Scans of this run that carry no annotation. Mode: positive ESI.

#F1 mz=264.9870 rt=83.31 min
[95.085]=2
[97.101]=3
[109.101]=3
[111.080]=1
[111.117]=3
[121.101]=2
[123.117]=2
[125.935]=1
[135.117]=2
[139.112]=1
[149.133]=3
[177.164]=1
[221.993]=6
[222.977]=100
[223.978]=75
[224.979]=23
[247.242]=9
[247.971]=1
[264.987]=80

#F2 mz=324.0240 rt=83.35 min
[180.005]=32
[181.052]=16
[196.092]=18
[213.191]=13
[227.170]=13
[236.262]=26
[239.071]=11
[261.155]=16
[262.250]=11
[264.059]=100
[265.078]=82
[266.127]=24
[268.067]=12
[279.347]=14
[280.210]=14
[281.261]=14
[287.084]=11
[289.310]=15
[296.276]=11
[305.219]=33
[306.299]=100
[307.243]=98

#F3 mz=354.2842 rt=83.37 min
[103.005]=100
[118.977]=1
[175.070]=52
[176.001]=2
[183.112]=2
[222.206]=1
[256.234]=1
[267.013]=4
[269.057]=5
[272.109]=2
[273.299]=2
[293.259]=2
[294.135]=5
[295.242]=4
[296.287]=2
[297.156]=4
[308.156]=2
[310.309]=2
[318.141]=2
[336.340]=22
[337.312]=32
[345.847]=2

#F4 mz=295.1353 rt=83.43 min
[100.088]=20
[107.086]=22
[109.102]=31
[114.927]=22
[129.025]=22
[138.001]=42
[142.995]=27
[178.973]=39
[179.027]=100
[180.916]=27
[204.016]=24
[207.100]=49
[209.003]=22
[223.856]=21
[231.269]=21
[237.109]=30
[277.169]=31
[277.213]=38
[277.266]=25

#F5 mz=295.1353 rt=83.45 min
[123.135]=4
[137.069]=8
[151.173]=4
[159.114]=7
[177.101]=4
[179.108]=20
[181.097]=7
[183.170]=7
[195.166]=5
[196.855]=4
[207.190]=22
[219.280]=5
[221.137]=15
[224.282]=5
[235.126]=16
[236.133]=4
[237.090]=21
[249.283]=11
[253.078]=6
[259.243]=9
[277.195]=100
[278.187]=15

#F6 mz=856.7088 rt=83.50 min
[184.003]=100
[267.165]=4
[469.523]=5
[571.621]=7
[573.659]=13
[574.670]=19
[599.700]=16
[600.693]=16
[601.483]=6
[674.006]=6
[770.615]=11
[771.592]=12
[791.640]=6
[795.023]=5
[795.810]=6
[796.917]=26
[797.753]=66
[799.014]=10
[813.752]=8
[820.716]=5
[827.687]=7
[838.861]=32

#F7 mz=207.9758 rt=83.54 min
[58.009]=22
[62.943]=7
[84.046]=19
[87.036]=5
[90.102]=7
[138.166]=54
[148.159]=10
[149.115]=8
[151.185]=32
[162.181]=43
[165.022]=7
[166.095]=100
[166.978]=13
[180.191]=51
[190.132]=52
[191.116]=92

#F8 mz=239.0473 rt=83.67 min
[89.048]=3
[111.081]=5
[113.056]=4
[119.073]=3
[123.099]=3
[132.991]=12
[136.967]=2
[138.152]=5
[156.979]=6
[165.150]=10
[177.218]=3
[178.979]=100
[180.149]=4
[181.187]=12
[182.197]=9
[195.130]=7
[196.103]=20
[197.090]=61
[198.040]=2
[211.158]=4
[221.204]=73
[222.138]=7

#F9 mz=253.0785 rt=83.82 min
[109.122]=3
[113.116]=3
[125.008]=4
[135.059]=6
[137.163]=3
[139.079]=7
[151.133]=6
[155.072]=3
[168.983]=8
[183.056]=9
[189.194]=6
[192.925]=66
[193.930]=8
[195.096]=7
[196.191]=8
[197.157]=8
[207.130]=8
[209.027]=3
[210.957]=94
[217.166]=11
[225.266]=5
[235.091]=100

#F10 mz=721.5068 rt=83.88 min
[184.058]=74
[341.239]=12
[485.384]=19
[520.756]=11
[521.462]=12
[537.570]=19
[574.753]=12
[576.225]=12
[585.738]=12
[595.668]=11
[605.599]=11
[616.501]=15
[638.786]=12
[644.677]=11
[658.700]=16
[659.731]=20
[661.628]=65
[663.531]=22
[677.680]=37
[702.841]=25
[703.791]=100
[704.719]=35

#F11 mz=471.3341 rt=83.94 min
[195.170]=9
[267.148]=9
[281.296]=10
[303.168]=8
[305.063]=8
[309.279]=9
[330.310]=11
[331.211]=11
[333.343]=8
[339.300]=10
[359.273]=8
[383.377]=14
[386.119]=22
[387.146]=16
[389.114]=22
[397.413]=16
[411.318]=65
[413.368]=23
[436.399]=21
[453.272]=100
[454.393]=32
[463.119]=8

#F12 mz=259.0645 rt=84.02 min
[131.052]=7
[135.060]=6
[147.067]=12
[157.024]=48
[158.972]=10
[160.189]=10
[182.029]=23
[185.154]=40
[198.037]=11
[199.179]=55
[200.181]=11
[201.138]=13
[202.239]=24
[203.055]=17
[213.120]=6
[214.042]=20
[216.163]=11
[217.040]=83
[231.047]=13
[240.190]=15
[241.167]=100
[242.110]=54

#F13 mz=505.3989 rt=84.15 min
[227.153]=7
[341.048]=6
[345.303]=6
[362.069]=6
[365.105]=5
[379.430]=6
[386.134]=5
[387.367]=7
[406.398]=6
[417.799]=15
[420.372]=8
[423.269]=6
[424.140]=6
[431.361]=7
[443.516]=7
[445.299]=45
[447.044]=31
[448.272]=11
[487.509]=100
[488.428]=26
[496.899]=38
[497.545]=13

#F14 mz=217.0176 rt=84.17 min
[59.042]=4
[81.074]=3
[111.067]=5
[115.002]=30
[123.997]=8
[125.105]=8
[128.909]=7
[143.022]=4
[147.096]=2
[154.980]=73
[157.053]=56
[158.083]=8
[159.064]=21
[173.128]=100
[175.000]=42
[180.999]=2
[189.055]=3
[199.155]=55
[200.099]=4

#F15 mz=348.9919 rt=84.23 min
[123.047]=9
[149.095]=7
[151.058]=7
[225.247]=11
[247.273]=10
[251.296]=7
[261.170]=27
[267.115]=13
[275.220]=16
[277.234]=12
[289.103]=9
[290.097]=7
[291.187]=23
[303.343]=18
[307.262]=6
[308.288]=18
[309.763]=8
[319.937]=9
[330.738]=14
[331.349]=100
[332.337]=9
[340.342]=13

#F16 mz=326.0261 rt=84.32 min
[108.999]=4
[123.121]=5
[155.123]=4
[190.114]=6
[194.011]=6
[210.115]=8
[212.947]=4
[220.037]=4
[222.143]=5
[237.178]=8
[250.934]=7
[252.182]=3
[265.185]=10
[266.072]=100
[267.081]=37
[268.120]=27
[282.243]=4
[284.234]=6
[286.042]=4
[290.320]=7
[308.146]=83
[309.237]=27

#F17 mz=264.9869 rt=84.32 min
[95.085]=4
[97.101]=3
[109.101]=3
[111.080]=1
[111.117]=2
[121.101]=2
[123.117]=2
[135.117]=2
[149.133]=2
[151.148]=2
[163.149]=1
[205.974]=1
[207.975]=1
[221.993]=6
[222.977]=100
[223.978]=74
[224.979]=25
[241.989]=1
[247.167]=1
[247.242]=10
[247.972]=2
[264.987]=81

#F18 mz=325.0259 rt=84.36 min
[86.099]=5
[123.029]=4
[177.108]=7
[181.021]=5
[197.039]=6
[199.121]=5
[213.260]=7
[223.147]=5
[233.286]=6
[237.161]=9
[242.916]=5
[251.306]=14
[263.183]=5
[264.912]=53
[266.088]=25
[267.172]=26
[279.160]=14
[282.209]=5
[283.166]=7
[289.171]=23
[293.164]=5
[307.274]=100

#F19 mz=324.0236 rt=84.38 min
[165.001]=1
[222.977]=20
[239.000]=5
[264.003]=45
[264.987]=100
[265.989]=3

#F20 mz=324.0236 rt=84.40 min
[167.162]=11
[169.086]=4
[180.075]=5
[181.003]=8
[212.204]=7
[221.091]=4
[221.952]=6
[225.130]=5
[236.048]=10
[239.063]=15
[243.025]=5
[264.033]=60
[265.050]=48
[266.116]=12
[266.988]=10
[281.157]=7
[288.277]=12
[294.278]=6
[305.335]=32
[306.236]=100
[307.222]=45
[310.066]=4

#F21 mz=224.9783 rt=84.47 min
[95.086]=3
[121.133]=4
[123.033]=9
[123.957]=3
[125.037]=3
[133.046]=2
[135.072]=5
[149.079]=8
[151.141]=2
[153.150]=3
[164.173]=6
[164.995]=6
[167.118]=9
[172.176]=2
[179.163]=26
[180.016]=4
[183.029]=8
[183.972]=10
[189.059]=4
[197.125]=2
[207.161]=100
[208.191]=3

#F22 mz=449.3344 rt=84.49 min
[94.862]=88
[109.101]=100
[120.096]=77
[150.026]=98
[240.092]=82
[252.164]=79
[334.133]=79
[389.241]=82
[443.292]=66

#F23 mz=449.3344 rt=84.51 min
[85.104]=13
[99.068]=9
[141.093]=28
[142.110]=23
[143.090]=12
[289.126]=13
[290.119]=23
[291.102]=30
[295.231]=9
[308.088]=9
[309.208]=17
[347.069]=8
[361.260]=14
[365.156]=9
[367.115]=13
[389.195]=45
[391.344]=16
[405.319]=12
[413.343]=10
[431.321]=100
[432.348]=20
[433.272]=12

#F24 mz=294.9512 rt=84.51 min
[91.897]=37
[95.983]=32
[123.080]=59
[138.001]=100
[149.132]=34
[165.806]=34
[168.963]=33
[179.027]=92
[180.916]=50
[181.067]=27
[207.098]=88
[237.058]=52
[237.108]=38
[277.137]=61
[277.210]=57
[294.954]=69

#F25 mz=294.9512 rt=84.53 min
[123.006]=7
[125.064]=6
[137.095]=4
[157.031]=6
[179.001]=13
[183.203]=4
[193.195]=5
[209.242]=4
[221.117]=4
[223.124]=5
[225.076]=4
[235.123]=13
[237.121]=18
[239.222]=4
[249.203]=5
[251.311]=6
[259.275]=7
[263.307]=8
[266.130]=4
[276.291]=6
[277.249]=100
[278.241]=18

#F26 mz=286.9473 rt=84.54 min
[104.992]=100
[146.988]=3
[156.094]=2
[160.976]=3
[177.068]=26
[205.046]=5
[224.964]=4
[252.891]=2
[263.726]=2

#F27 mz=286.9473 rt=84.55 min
[104.963]=100
[112.965]=7
[161.043]=7
[177.078]=18
[182.974]=10
[189.205]=11
[199.178]=15
[204.965]=36
[213.171]=9
[226.269]=8
[227.238]=33
[228.180]=36
[229.064]=6
[230.101]=6
[241.152]=30
[243.174]=9
[245.305]=53
[251.083]=15
[259.179]=21
[268.270]=39
[269.277]=68
[270.168]=30

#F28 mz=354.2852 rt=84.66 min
[103.013]=100
[175.074]=47
[198.143]=2
[208.031]=2
[223.060]=2
[239.189]=2
[240.261]=2
[255.169]=1
[266.846]=3
[268.157]=2
[269.135]=2
[273.159]=2
[284.997]=2
[292.168]=3
[294.185]=7
[295.144]=2
[300.330]=2
[312.372]=2
[318.349]=3
[319.317]=5
[336.231]=23
[337.313]=31

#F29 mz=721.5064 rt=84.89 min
[184.081]=24
[283.255]=10
[451.193]=10
[465.435]=16
[531.479]=18
[578.162]=14
[595.336]=12
[636.324]=33
[637.392]=17
[639.067]=22
[639.957]=17
[641.915]=10
[646.750]=11
[658.482]=12
[660.013]=10
[661.170]=35
[663.428]=14
[678.789]=14
[686.538]=11
[692.270]=13
[703.656]=100
[704.705]=29

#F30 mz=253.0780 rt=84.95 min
[97.071]=2
[99.039]=2
[113.099]=5
[121.050]=2
[137.022]=6
[138.045]=5
[141.160]=4
[146.945]=2
[150.958]=12
[165.198]=3
[169.031]=7
[175.078]=7
[178.167]=3
[183.100]=3
[193.010]=77
[194.958]=18
[196.179]=6
[207.225]=6
[211.029]=100
[225.249]=6
[235.135]=76
[236.208]=9

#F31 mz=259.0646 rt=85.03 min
[103.054]=3
[113.117]=9
[125.039]=4
[131.012]=10
[147.016]=3
[152.041]=5
[156.996]=33
[159.072]=12
[163.191]=6
[173.992]=14
[175.071]=6
[178.121]=5
[179.104]=3
[183.848]=12
[185.220]=22
[187.223]=8
[199.124]=24
[200.115]=21
[213.191]=3
[217.239]=61
[218.009]=3
[241.194]=100

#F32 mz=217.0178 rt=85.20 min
[81.999]=8
[111.022]=15
[114.998]=10
[119.004]=4
[155.073]=52
[157.092]=100
[157.955]=4
[159.086]=17
[160.092]=3
[161.014]=10
[173.092]=54
[174.061]=12
[175.221]=15
[189.171]=15
[199.064]=98

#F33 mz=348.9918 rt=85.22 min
[137.060]=12
[159.030]=5
[165.178]=16
[177.011]=10
[187.013]=6
[195.133]=22
[247.164]=9
[261.172]=5
[264.166]=9
[267.048]=30
[287.207]=5
[289.118]=45
[291.251]=7
[295.204]=7
[305.273]=6
[306.203]=6
[307.143]=10
[313.306]=10
[319.368]=6
[331.206]=100
[332.198]=31
[340.270]=22

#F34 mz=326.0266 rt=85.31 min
[222.994]=3
[223.978]=4
[224.979]=37
[233.037]=1
[248.973]=1
[266.005]=42
[266.989]=100
[285.001]=1

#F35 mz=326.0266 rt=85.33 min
[97.121]=4
[111.039]=6
[133.101]=3
[165.119]=4
[175.185]=6
[183.167]=3
[192.140]=4
[223.260]=6
[241.118]=7
[244.035]=4
[249.273]=4
[251.110]=5
[254.193]=4
[263.273]=3
[265.048]=12
[266.048]=100
[267.202]=23
[268.229]=11
[269.236]=5
[280.332]=7
[284.082]=15
[308.331]=79

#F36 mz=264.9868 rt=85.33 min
[95.085]=3
[97.101]=4
[109.101]=3
[111.080]=1
[111.117]=2
[121.101]=2
[123.117]=2
[135.117]=3
[149.133]=2
[151.148]=1
[163.148]=1
[165.165]=1
[177.163]=1
[207.003]=1
[221.992]=5
[222.977]=100
[223.978]=74
[224.979]=24
[247.167]=1
[247.242]=8
[247.971]=2
[264.987]=74

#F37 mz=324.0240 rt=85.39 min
[161.145]=7
[167.176]=6
[180.048]=7
[189.191]=6
[196.057]=13
[238.241]=11
[239.020]=10
[241.212]=6
[250.231]=21
[253.236]=7
[260.101]=5
[263.982]=67
[265.080]=60
[266.116]=13
[267.183]=7
[269.960]=12
[279.240]=16
[289.209]=19
[300.109]=10
[305.265]=27
[306.269]=100
[307.216]=42

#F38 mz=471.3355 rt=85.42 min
[249.219]=14
[270.282]=20
[271.190]=13
[289.225]=21
[323.236]=14
[330.236]=31
[331.152]=21
[339.289]=16
[361.147]=13
[383.230]=45
[386.301]=27
[387.251]=37
[389.212]=18
[397.259]=35
[411.182]=68
[413.163]=61
[425.480]=13
[426.471]=26
[453.442]=100
[454.353]=42
[455.250]=22
[462.874]=13

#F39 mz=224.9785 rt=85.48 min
[74.036]=2
[97.033]=2
[99.064]=2
[104.145]=2
[112.095]=2
[124.122]=7
[137.096]=3
[138.969]=2
[141.006]=2
[143.056]=2
[161.058]=4
[164.042]=2
[165.075]=14
[167.071]=9
[168.156]=7
[169.064]=4
[179.173]=16
[183.050]=18
[183.951]=7
[197.108]=11
[207.138]=100
[208.217]=14

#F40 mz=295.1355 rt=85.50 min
[123.125]=7
[137.060]=5
[153.088]=4
[156.988]=5
[177.195]=7
[179.067]=18
[199.214]=4
[207.178]=7
[209.141]=7
[221.193]=11
[223.231]=4
[235.119]=17
[237.240]=16
[239.139]=14
[249.260]=21
[252.227]=4
[259.296]=9
[260.217]=9
[263.289]=4
[267.213]=8
[277.329]=100
[278.272]=12

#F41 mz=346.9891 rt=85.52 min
[124.991]=11
[137.074]=12
[139.085]=8
[149.094]=9
[177.105]=14
[184.854]=13
[205.173]=9
[209.204]=12
[223.194]=11
[229.105]=8
[231.096]=7
[247.204]=23
[264.951]=12
[283.254]=16
[287.137]=32
[289.356]=16
[303.285]=8
[304.246]=7
[305.075]=13
[312.140]=8
[329.244]=100
[338.888]=14

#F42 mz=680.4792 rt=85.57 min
[383.166]=9
[392.317]=11
[419.405]=8
[460.936]=8
[492.309]=8
[512.341]=8
[551.387]=8
[568.371]=14
[578.346]=11
[585.700]=10
[592.954]=8
[595.513]=16
[606.391]=9
[617.397]=9
[620.473]=39
[622.553]=24
[623.622]=8
[624.482]=44
[645.635]=7
[661.052]=8
[662.572]=100
[663.690]=36

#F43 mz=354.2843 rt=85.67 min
[103.003]=100
[163.112]=2
[175.139]=64
[222.277]=2
[223.104]=2
[263.286]=1
[266.196]=5
[267.057]=2
[270.284]=3
[273.240]=3
[278.213]=2
[286.180]=2
[294.242]=5
[295.232]=4
[296.295]=3
[297.260]=2
[309.942]=2
[312.749]=2
[318.375]=4
[326.347]=2
[336.330]=24
[337.254]=50

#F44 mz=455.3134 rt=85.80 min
[195.104]=28
[209.137]=22
[267.287]=34
[279.190]=21
[281.206]=21
[307.226]=27
[309.315]=24
[315.191]=48
[323.224]=37
[325.258]=32
[329.276]=44
[367.350]=53
[369.916]=46
[371.080]=56
[373.075]=54
[381.339]=41
[395.200]=100
[396.250]=27
[397.251]=84
[399.347]=20
[419.382]=64
[438.474]=41

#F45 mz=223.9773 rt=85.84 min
[80.976]=11
[109.042]=7
[110.123]=16
[110.951]=12
[113.116]=14
[123.101]=10
[124.098]=11
[137.992]=9
[141.046]=5
[160.077]=11
[164.091]=36
[176.997]=12
[178.036]=8
[179.099]=14
[182.076]=23
[182.946]=19
[201.129]=5
[206.202]=100
[207.156]=24

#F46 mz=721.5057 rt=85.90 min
[184.102]=45
[408.174]=16
[419.331]=15
[479.450]=15
[574.790]=15
[576.627]=15
[581.598]=17
[591.610]=18
[620.220]=15
[634.751]=20
[636.664]=21
[639.472]=31
[650.792]=16
[661.490]=83
[662.596]=15
[663.623]=18
[678.607]=21
[690.553]=17
[697.080]=16
[702.823]=36
[703.679]=100
[704.616]=19

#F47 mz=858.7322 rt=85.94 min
[183.958]=100
[184.955]=6
[551.928]=4
[558.498]=4
[574.538]=5
[587.673]=9
[601.868]=7
[603.597]=4
[641.671]=5
[656.588]=4
[691.598]=8
[728.686]=4
[746.780]=4
[770.916]=4
[773.745]=8
[798.873]=20
[799.735]=16
[800.866]=7
[815.663]=9
[840.074]=7
[840.987]=27
[844.022]=8

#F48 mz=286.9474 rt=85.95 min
[97.005]=3
[98.984]=7
[104.992]=100
[115.027]=3
[160.976]=5
[162.974]=5
[172.840]=3
[177.067]=50
[201.857]=3
[205.045]=6
[262.990]=3

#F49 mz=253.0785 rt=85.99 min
[137.008]=3
[138.070]=3
[141.061]=2
[151.183]=4
[153.041]=3
[161.212]=3
[163.189]=3
[166.980]=3
[169.049]=10
[175.104]=3
[178.158]=3
[191.180]=4
[193.013]=76
[195.152]=6
[196.216]=16
[197.100]=5
[207.113]=7
[211.001]=100
[217.217]=14
[225.187]=4
[235.195]=76
[236.231]=10

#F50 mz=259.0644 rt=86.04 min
[90.041]=19
[111.098]=9
[119.082]=7
[121.102]=13
[133.100]=14
[156.974]=28
[158.106]=16
[163.196]=8
[167.190]=5
[174.117]=25
[175.080]=29
[177.209]=9
[198.203]=4
[199.227]=39
[202.119]=7
[213.124]=12
[215.225]=10
[217.100]=72
[241.223]=100
[242.267]=79

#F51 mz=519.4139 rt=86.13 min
[195.069]=11
[253.082]=8
[255.130]=10
[365.305]=16
[379.031]=17
[389.419]=9
[407.461]=7
[413.119]=9
[431.395]=11
[437.128]=11
[445.403]=8
[459.274]=27
[460.351]=11
[461.378]=29
[469.738]=6
[473.553]=8
[501.425]=100
[502.413]=36
[503.611]=13
[510.118]=12
[511.033]=12
[519.414]=39

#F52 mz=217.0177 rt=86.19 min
[59.017]=8
[83.075]=6
[114.120]=4
[114.971]=5
[129.001]=5
[131.086]=5
[145.139]=6
[146.861]=5
[149.122]=3
[155.056]=40
[157.101]=83
[157.985]=11
[159.140]=12
[173.129]=32
[175.083]=6
[189.225]=8
[199.131]=100
[200.128]=9
[202.238]=8

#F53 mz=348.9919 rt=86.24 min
[161.110]=5
[165.149]=7
[178.176]=6
[187.134]=7
[189.082]=6
[224.100]=6
[232.263]=6
[261.139]=13
[267.132]=14
[273.134]=8
[275.168]=7
[277.329]=7
[287.243]=11
[289.226]=18
[291.142]=18
[303.163]=5
[305.077]=9
[307.183]=7
[313.311]=17
[330.289]=6
[331.371]=100
[332.290]=10

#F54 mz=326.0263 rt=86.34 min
[119.094]=8
[137.025]=6
[137.999]=7
[167.145]=11
[183.112]=8
[196.143]=9
[210.108]=9
[225.176]=6
[241.081]=7
[252.211]=9
[255.240]=9
[266.096]=98
[267.107]=44
[268.239]=9
[269.217]=15
[281.216]=8
[284.329]=15
[290.302]=15
[305.223]=7
[308.296]=100
[309.264]=24
[318.258]=21

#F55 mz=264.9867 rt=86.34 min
[95.085]=2
[97.101]=3
[109.101]=2
[111.081]=1
[111.117]=2
[121.101]=2
[123.117]=2
[135.117]=3
[149.132]=2
[163.149]=1
[177.165]=1
[207.961]=1
[221.993]=7
[222.977]=100
[223.978]=72
[224.979]=24
[241.988]=1
[247.242]=10
[247.973]=2
[264.987]=81

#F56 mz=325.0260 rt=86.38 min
[123.073]=4
[195.128]=6
[209.226]=7
[225.137]=6
[227.245]=4
[233.087]=5
[236.973]=6
[243.147]=4
[247.182]=4
[251.132]=7
[263.173]=5
[265.093]=29
[266.058]=24
[267.126]=17
[279.211]=7
[281.196]=5
[283.221]=15
[289.248]=6
[295.280]=6
[306.369]=17
[307.228]=100
[308.337]=16

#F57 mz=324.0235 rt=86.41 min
[222.976]=18
[238.999]=5
[264.003]=44
[264.987]=100
[265.989]=2
[306.168]=1

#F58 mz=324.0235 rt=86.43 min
[139.003]=6
[154.132]=7
[168.218]=5
[179.029]=5
[180.030]=6
[194.135]=5
[236.120]=9
[238.207]=5
[239.069]=8
[242.988]=9
[250.213]=11
[251.088]=4
[260.756]=11
[264.211]=48
[265.053]=28
[266.070]=12
[276.330]=6
[278.290]=4
[282.083]=4
[289.153]=6
[306.322]=100
[307.293]=13

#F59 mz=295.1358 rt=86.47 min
[109.101]=32
[138.000]=38
[149.133]=21
[178.974]=34
[179.027]=100
[180.916]=31
[207.100]=51
[237.059]=40
[237.115]=24
[277.137]=38
[277.211]=57
[287.352]=20

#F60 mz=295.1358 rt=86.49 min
[123.084]=7
[125.006]=4
[137.124]=8
[177.056]=6
[179.176]=5
[181.177]=11
[185.064]=6
[193.186]=5
[217.046]=4
[221.125]=16
[223.205]=4
[225.031]=5
[234.207]=4
[235.141]=21
[237.154]=20
[239.190]=4
[249.233]=4
[251.113]=4
[253.166]=8
[259.251]=17
[277.198]=100
[278.237]=28

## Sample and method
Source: Homo sapiens
MS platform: LTQ Orbitrap Velos
Material: Calu-3 2B4 cells
Time: 12 hours
Method: lipidomics, positive mode
Treatment: MERS-CoV expressing RFP infection
Title: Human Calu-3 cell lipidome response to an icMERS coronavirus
